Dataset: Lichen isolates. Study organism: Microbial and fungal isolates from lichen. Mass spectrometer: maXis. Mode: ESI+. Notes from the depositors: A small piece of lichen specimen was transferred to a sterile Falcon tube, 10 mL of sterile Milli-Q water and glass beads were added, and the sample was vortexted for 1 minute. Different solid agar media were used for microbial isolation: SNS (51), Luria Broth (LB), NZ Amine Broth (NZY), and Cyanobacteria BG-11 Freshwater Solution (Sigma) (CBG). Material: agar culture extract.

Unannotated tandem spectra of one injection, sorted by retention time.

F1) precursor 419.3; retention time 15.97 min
**high** 419.3
**low** 127.0 / 142.1 / 149.0 / 173.1 / 199.1 / 218.0 / 219.1 / 221.3 / 232.4 / 238.9 / 281.2 / 281.9 / 287.0 / 332.8 / 333.2 / 352.2 / 355.1 / 360.9 / 371.2 / 376.0 / 390.4 / 396.1 / 404.3 / 404.9 / 411.5 / 417.3

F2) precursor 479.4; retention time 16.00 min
**high** 479.4
**mid** 125.1 / 225.2 / 421.4 / 461.4 / 462.4
**low** 69.8 / 97.6 / 100.8 / 155.0 / 167.1 / 174.7 / 209.1 / 216.3 / 220.0 / 221.2 / 226.1 / 227.1 / 236.9 / 323.3 / 325.3 / 342.9 / 350.0 / 355.3 / 403.9 / 422.4 / 433.3 / 438.2 / 444.3 / 460.4 / 461.2 / 463.4 / 469.9 / 477.4 / 479.1 / 479.4

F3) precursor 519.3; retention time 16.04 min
**high** 195.0 / 519.3
**mid** 325.3
**low** 52.9 / 54.5 / 59.9 / 67.4 / 69.1 / 93.1 / 113.1 / 132.4 / 177.0 / 191.5 / 217.1 / 225.3 / 227.0 / 242.1 / 245.1 / 248.4 / 251.0 / 287.2 / 324.4 / 326.3 / 345.0 / 349.2 / 374.4 / 385.3 / 391.2 / 456.3 / 458.2 / 465.3 / 480.4 / 483.3 / 501.3 / 519.2 / 519.4

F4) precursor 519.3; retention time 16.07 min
**high** 195.0 / 519.3
**mid** 325.3
**low** 47.3 / 51.7 / 68.1 / 72.1 / 93.1 / 118.1 / 122.0 / 128.4 / 151.3 / 167.9 / 177.0 / 196.0 / 210.2 / 213.1 / 269.0 / 326.3 / 342.5 / 372.9 / 445.3 / 470.1 / 476.4 / 483.0 / 500.8 / 517.3

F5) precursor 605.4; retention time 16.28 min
**high** 605.4
**mid** 173.1 / 541.3
**low** 143.1 / 168.3 / 179.1 / 184.9 / 199.0 / 217.0 / 226.9 / 228.0 / 233.0 / 267.5 / 334.0 / 398.8 / 402.9 / 414.4 / 430.9 / 490.9 / 535.3 / 540.6 / 542.3 / 562.0 / 603.4 / 605.3 / 605.7

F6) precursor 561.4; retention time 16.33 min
**high** 561.4
**low** 78.2 / 131.1 / 139.1 / 174.1 / 193.2 / 204.1 / 212.7 / 221.9 / 240.9 / 282.7 / 287.2 / 330.8 / 425.1 / 445.1 / 452.3 / 469.1 / 489.4 / 511.5 / 518.6 / 549.0 / 559.4 / 559.4 / 561.1

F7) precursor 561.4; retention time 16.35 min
**high** 561.4
**low** 141.0 / 177.1 / 260.9 / 285.3 / 295.2 / 380.9 / 426.4 / 457.6 / 471.2 / 480.8 / 483.4 / 506.3 / 526.3 / 556.3 / 559.2 / 559.4 / 559.5 / 561.1 / 561.3

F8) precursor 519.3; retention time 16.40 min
**high** 517.4 / 519.3
**mid** 195.0 / 325.3 / 326.3
**low** 73.3 / 87.0 / 95.1 / 111.1 / 149.1 / 151.0 / 155.8 / 161.2 / 177.0 / 194.4 / 207.9 / 215.2 / 227.0 / 269.1 / 311.3 / 325.7 / 326.2 / 327.0 / 327.3 / 379.4 / 382.9 / 388.9 / 415.2 / 433.3 / 443.2 / 490.0 / 490.8 / 512.9 / 516.5 / 519.3 / 519.4

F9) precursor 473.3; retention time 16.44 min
**high** 473.3
**low** 157.0 / 180.7 / 195.1 / 199.1 / 199.1 / 200.9 / 276.9 / 286.2 / 297.5 / 311.2 / 325.9 / 337.2 / 344.1 / 355.6 / 388.8 / 403.2 / 415.3 / 416.3 / 421.5 / 437.2 / 444.9 / 455.2 / 471.2 / 471.3 / 471.3 / 471.5 / 473.2 / 473.3

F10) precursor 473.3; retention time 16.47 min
**high** 473.3
**low** 71.8 / 149.8 / 163.0 / 164.1 / 184.9 / 201.0 / 203.0 / 241.6 / 268.8 / 282.3 / 339.2 / 346.4 / 371.1 / 382.5 / 394.7 / 402.8 / 413.5 / 429.8 / 431.7 / 439.4 / 444.2 / 453.9 / 459.4 / 463.6 / 471.3 / 471.3 / 471.4 / 471.7 / 473.2

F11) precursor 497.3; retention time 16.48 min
**high** 325.3
**mid** 326.3 / 327.3
**low** 97.1 / 99.0 / 107.1 / 113.0 / 113.1 / 121.1 / 123.1 / 134.9 / 135.1 / 151.1 / 156.4 / 159.0 / 172.2 / 173.0 / 173.1 / 178.2 / 194.4 / 227.0 / 250.5 / 257.4 / 264.5 / 271.3 / 288.4 / 291.1 / 319.6 / 328.6 / 329.2 / 440.4 / 457.3 / 466.3 / 479.5 / 480.3 / 495.4

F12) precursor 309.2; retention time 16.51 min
**high** 309.2
**low** 61.8 / 87.2 / 102.1 / 115.4 / 138.1 / 140.3 / 149.0 / 150.0 / 154.9 / 164.2 / 165.3 / 170.6 / 172.1 / 182.8 / 193.7 / 204.9 / 206.6 / 213.0 / 221.2 / 221.2 / 222.4 / 236.8 / 273.9 / 276.9 / 284.3 / 289.2 / 290.3 / 295.2 / 295.3 / 307.2 / 307.3 / 309.0 / 309.0 / 309.1 / 309.1

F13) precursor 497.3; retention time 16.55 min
**high** 325.3 / 326.3
**mid** 99.0 / 109.1
**low** 73.8 / 76.1 / 107.0 / 107.4 / 119.4 / 125.5 / 135.1 / 149.1 / 157.7 / 159.0 / 174.4 / 197.3 / 217.1 / 227.0 / 234.2 / 243.6 / 255.7 / 257.1 / 260.9 / 268.6 / 297.2 / 327.3 / 362.9 / 384.1 / 443.3 / 455.3 / 456.3 / 461.3 / 495.4 / 497.3

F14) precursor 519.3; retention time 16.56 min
**high** 195.0 / 519.3
**mid** 325.3
**low** 89.3 / 100.6 / 104.0 / 110.5 / 123.1 / 135.1 / 161.0 / 177.0 / 186.0 / 191.2 / 196.0 / 199.1 / 225.1 / 233.2 / 292.8 / 325.2 / 331.2 / 331.4 / 333.2 / 370.3 / 385.2 / 393.2 / 401.2 / 416.9 / 439.6 / 458.3 / 477.3 / 481.2 / 482.3 / 498.4 / 501.0 / 516.3 / 517.4

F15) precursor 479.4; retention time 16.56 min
**high** 461.4 / 479.4
**mid** 321.3 / 423.4 / 462.4
**low** 105.7 / 125.1 / 131.3 / 133.1 / 143.1 / 148.5 / 155.0 / 157.0 / 181.1 / 181.6 / 209.2 / 221.1 / 225.1 / 226.1 / 227.1 / 319.3 / 325.3 / 334.1 / 346.8 / 349.1 / 373.0 / 375.4 / 381.3 / 382.3 / 386.6 / 389.4 / 413.2 / 421.3 / 421.4 / 477.4 / 479.2

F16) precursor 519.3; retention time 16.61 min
**high** 195.0 / 519.3
**mid** 197.0 / 325.3 / 517.3 / 517.4
**low** 48.6 / 56.4 / 78.2 / 109.9 / 115.0 / 116.6 / 125.1 / 135.1 / 153.1 / 157.1 / 177.0 / 190.9 / 196.0 / 209.6 / 243.9 / 245.1 / 248.9 / 280.9 / 311.3 / 325.3 / 360.2 / 386.2 / 427.0 / 435.4 / 456.3 / 470.4 / 471.1 / 479.0 / 501.3 / 517.3

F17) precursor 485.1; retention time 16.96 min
**high** 485.1
**low** 173.1 / 173.8 / 208.1 / 266.0 / 280.1 / 283.0 / 283.2 / 331.2 / 349.2 / 357.4 / 367.4 / 377.1 / 398.2 / 412.6 / 441.3 / 469.8 / 482.4 / 482.8 / 483.2 / 485.0 / 485.0

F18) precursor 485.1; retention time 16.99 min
**high** 485.1
**mid** 203.1 / 299.3 / 442.2 / 482.4
**low** 138.2 / 183.9 / 195.0 / 216.9 / 219.2 / 225.1 / 235.0 / 299.7 / 394.2 / 414.3 / 433.0 / 435.3 / 447.2 / 483.3 / 483.4 / 485.3

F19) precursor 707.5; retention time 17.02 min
**high** 707.5
**mid** 199.0 / 301.0 / 615.2
**low** 52.8 / 144.1 / 149.0 / 175.2 / 318.1 / 343.0 / 422.1 / 471.4 / 541.3 / 567.4 / 669.4 / 705.6 / 707.6

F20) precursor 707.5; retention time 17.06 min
**high** 707.5
**low** 122.0 / 249.1 / 374.3 / 447.3 / 507.2 / 534.8 / 556.1 / 566.1 / 567.4 / 568.9 / 569.4 / 573.6 / 623.7 / 630.8 / 676.0 / 685.5 / 687.6 / 703.5 / 704.6 / 705.5 / 705.5 / 707.6

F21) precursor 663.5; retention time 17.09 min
**high** 663.5
**low** 159.0 / 199.0 / 216.9 / 227.0 / 305.3 / 327.8 / 351.3 / 527.8 / 539.4 / 539.8 / 564.4 / 565.2 / 567.4 / 633.3

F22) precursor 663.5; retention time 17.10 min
**high** 663.5
**low** 159.0 / 188.3 / 227.0 / 242.9 / 266.0 / 289.9 / 344.4 / 371.2 / 395.3 / 416.1 / 449.0 / 467.8 / 489.1 / 541.3 / 550.7 / 562.6 / 577.2 / 593.9 / 622.4 / 649.4 / 660.5 / 661.4 / 663.2 / 663.3 / 663.6

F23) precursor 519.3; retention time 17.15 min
**high** 195.0 / 519.3
**mid** 325.3 / 326.3
**low** 54.2 / 77.8 / 95.2 / 101.8 / 138.3 / 149.1 / 151.1 / 160.6 / 162.0 / 163.2 / 177.0 / 177.2 / 188.9 / 217.0 / 227.1 / 230.0 / 313.5 / 315.2 / 337.1 / 348.1 / 369.2 / 397.2 / 476.4 / 489.3 / 498.4 / 508.3 / 517.3 / 517.4 / 519.0 / 519.2 / 519.4 / 519.4

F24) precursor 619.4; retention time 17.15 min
**high** 619.4
**low** 75.4 / 117.8 / 135.0 / 151.2 / 201.1 / 226.9 / 251.9 / 273.0 / 300.9 / 311.3 / 312.3 / 366.5 / 367.2 / 418.9 / 420.3 / 462.9 / 488.2 / 513.4 / 513.7 / 546.8 / 547.7 / 559.5 / 572.2 / 577.4 / 590.2 / 601.4 / 602.8 / 619.6

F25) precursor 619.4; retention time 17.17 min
**high** 619.4
**low** 97.8 / 109.6 / 147.1 / 157.1 / 172.1 / 261.3 / 263.3 / 292.8 / 306.2 / 307.2 / 311.3 / 312.3 / 444.3 / 450.7 / 457.5 / 497.3 / 503.2 / 534.0 / 551.2 / 559.3 / 561.5 / 569.5 / 578.0 / 579.0 / 581.8 / 584.4 / 588.5 / 590.2 / 603.5 / 605.2 / 613.7 / 615.5 / 617.5 / 619.6 / 619.7

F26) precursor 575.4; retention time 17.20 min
**high** 575.4
**low** 186.1 / 199.7 / 217.1 / 266.0 / 298.9 / 306.9 / 389.3 / 444.2 / 466.8 / 495.0 / 515.3 / 557.4 / 573.4 / 573.5 / 575.2

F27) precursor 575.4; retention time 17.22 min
**high** 575.4
**low** 143.0 / 173.1 / 189.1 / 222.1 / 224.9 / 227.0 / 257.1 / 266.0 / 288.3 / 298.3 / 306.9 / 340.2 / 349.2 / 371.2 / 373.0 / 418.7 / 427.3 / 442.6 / 447.3 / 464.8 / 507.2 / 511.6 / 533.2 / 550.0 / 553.5 / 555.3 / 560.9 / 561.5 / 572.5 / 573.4 / 575.3 / 575.3 / 575.5

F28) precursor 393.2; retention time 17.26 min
**high** 393.2
**mid** 333.3 / 334.3
**low** 48.2 / 48.4 / 142.2 / 149.0 / 156.1 / 171.0 / 191.2 / 226.9 / 234.8 / 243.3 / 250.9 / 253.7 / 265.6 / 266.6 / 329.2 / 330.3 / 375.3 / 390.4 / 391.1

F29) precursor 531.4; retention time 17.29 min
**high** 531.4
**low** 100.8 / 121.1 / 124.1 / 133.1 / 159.1 / 177.2 / 178.4 / 190.0 / 191.2 / 192.2 / 218.2 / 228.7 / 232.6 / 331.5 / 362.9 / 363.6 / 399.8 / 418.6 / 435.8 / 449.0 / 459.9 / 462.9 / 486.6 / 521.9 / 527.3 / 528.4 / 529.5 / 531.1 / 531.2 / 531.3 / 531.3 / 531.5 / 531.6 / 531.6 / 531.6

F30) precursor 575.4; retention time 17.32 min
**high** 575.4
**mid** 401.5 / 448.6
**low** 227.0 / 232.9 / 249.1 / 259.1 / 306.9 / 419.3 / 457.8 / 472.9 / 501.4 / 514.1 / 557.4 / 573.5 / 575.2 / 575.3 / 575.7

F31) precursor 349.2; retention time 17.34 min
**high** 349.2
**mid** 279.3
**low** 56.9 / 77.6 / 86.6 / 97.8 / 105.8 / 112.4 / 113.8 / 130.0 / 149.1 / 149.4 / 163.1 / 169.0 / 178.7 / 181.2 / 200.3 / 212.0 / 212.1 / 222.6 / 225.0 / 235.1 / 241.2 / 261.3 / 265.6 / 295.1 / 309.2 / 311.3 / 332.8 / 348.9

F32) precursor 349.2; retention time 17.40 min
**high** 349.2
**mid** 311.3
**low** 99.9 / 103.3 / 121.1 / 149.1 / 153.1 / 167.1 / 191.2 / 211.0 / 235.3 / 253.1 / 260.1 / 261.3 / 279.3 / 309.2 / 318.9 / 334.3 / 347.2 / 347.3 / 349.0 / 349.1

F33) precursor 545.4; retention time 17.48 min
**high** 545.4
**mid** 107.1 / 121.5 / 135.1 / 188.7 / 191.2 / 199.0 / 277.7 / 280.9 / 296.2 / 527.5 / 542.3
**low** 109.1 / 119.1 / 131.1 / 175.1 / 206.2 / 231.2 / 233.7 / 243.1 / 253.2 / 255.0 / 271.0 / 275.1 / 294.2 / 343.2 / 345.9 / 350.8 / 364.9 / 381.3 / 447.3 / 449.4 / 466.3 / 479.2 / 542.3 / 543.4

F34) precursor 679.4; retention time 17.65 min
**high** 679.4
**mid** 541.2
**low** 122.7 / 146.1 / 150.1 / 184.1 / 199.0 / 227.0 / 232.9 / 262.1 / 264.7 / 309.2 / 323.2 / 331.9 / 334.2 / 337.1 / 337.5 / 344.9 / 362.9 / 380.3 / 389.0 / 401.2 / 443.9 / 473.1 / 473.8 / 502.8 / 526.3 / 530.3 / 542.8 / 564.9 / 644.2 / 675.5 / 676.7 / 677.2 / 677.4 / 679.3

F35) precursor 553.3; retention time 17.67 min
**high** 553.3
**mid** 551.3 / 553.4
**low** 107.2 / 135.0 / 177.1 / 266.0 / 272.4 / 274.3 / 284.6 / 337.1 / 362.9 / 398.2 / 432.5 / 449.1 / 463.2 / 487.8 / 498.9 / 525.1 / 525.3 / 527.0 / 550.6 / 553.0 / 553.1 / 553.2

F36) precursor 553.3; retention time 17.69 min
**high** 553.3
**mid** 130.0 / 266.0
**low** 69.3 / 159.0 / 177.1 / 179.0 / 181.1 / 229.0 / 240.2 / 242.9 / 266.0 / 295.9 / 373.3 / 386.3 / 416.8 / 419.2 / 419.4 / 420.2 / 469.9 / 483.2 / 493.4 / 516.4 / 517.4 / 518.8 / 537.5 / 541.9 / 546.4 / 550.4 / 550.6 / 551.3 / 551.6 / 553.2 / 553.3 / 553.4 / 553.4

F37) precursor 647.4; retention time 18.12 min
**high** 647.4
**low** 86.1 / 148.0 / 159.0 / 173.1 / 227.0 / 241.0 / 245.1 / 271.2 / 310.0 / 320.9 / 340.3 / 362.9 / 362.9 / 376.9 / 416.3 / 446.9 / 496.1 / 496.3 / 509.0 / 512.9 / 541.2 / 550.7 / 551.5 / 551.9 / 562.3 / 576.5 / 577.1 / 577.4 / 577.9 / 592.8 / 602.9 / 644.4 / 644.5 / 645.6 / 647.5

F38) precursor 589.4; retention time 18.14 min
**high** 589.4
**mid** 217.1 / 587.4
**low** 51.1 / 94.6 / 126.5 / 135.0 / 173.1 / 191.1 / 216.9 / 224.1 / 285.0 / 301.1 / 301.9 / 320.9 / 321.9 / 338.6 / 342.3 / 381.2 / 388.9 / 456.3 / 468.8 / 507.0 / 514.4 / 515.7 / 524.8 / 532.7 / 542.1 / 543.5 / 555.3 / 555.4 / 573.5 / 585.9 / 586.5 / 587.5 / 589.8

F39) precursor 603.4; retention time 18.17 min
**high** 603.4
**mid** 430.9 / 603.0
**low** 91.2 / 100.1 / 130.0 / 143.5 / 155.0 / 173.1 / 227.0 / 238.9 / 264.9 / 274.8 / 298.9 / 305.2 / 317.0 / 332.2 / 339.2 / 342.4 / 362.9 / 375.9 / 485.2 / 522.4 / 535.2 / 565.4 / 570.9 / 584.7 / 585.3 / 589.6 / 597.5 / 599.1 / 600.5 / 600.9 / 601.4 / 601.5 / 603.6

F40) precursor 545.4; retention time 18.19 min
**high** 545.4
**mid** 53.3 / 199.0 / 254.1 / 417.7 / 545.6
**low** 172.1 / 173.1 / 193.0 / 231.8 / 233.1 / 266.0 / 302.9 / 306.9 / 398.8 / 440.9 / 443.3 / 453.4 / 481.2 / 489.8 / 527.4 / 543.4 / 543.5 / 545.3 / 545.6
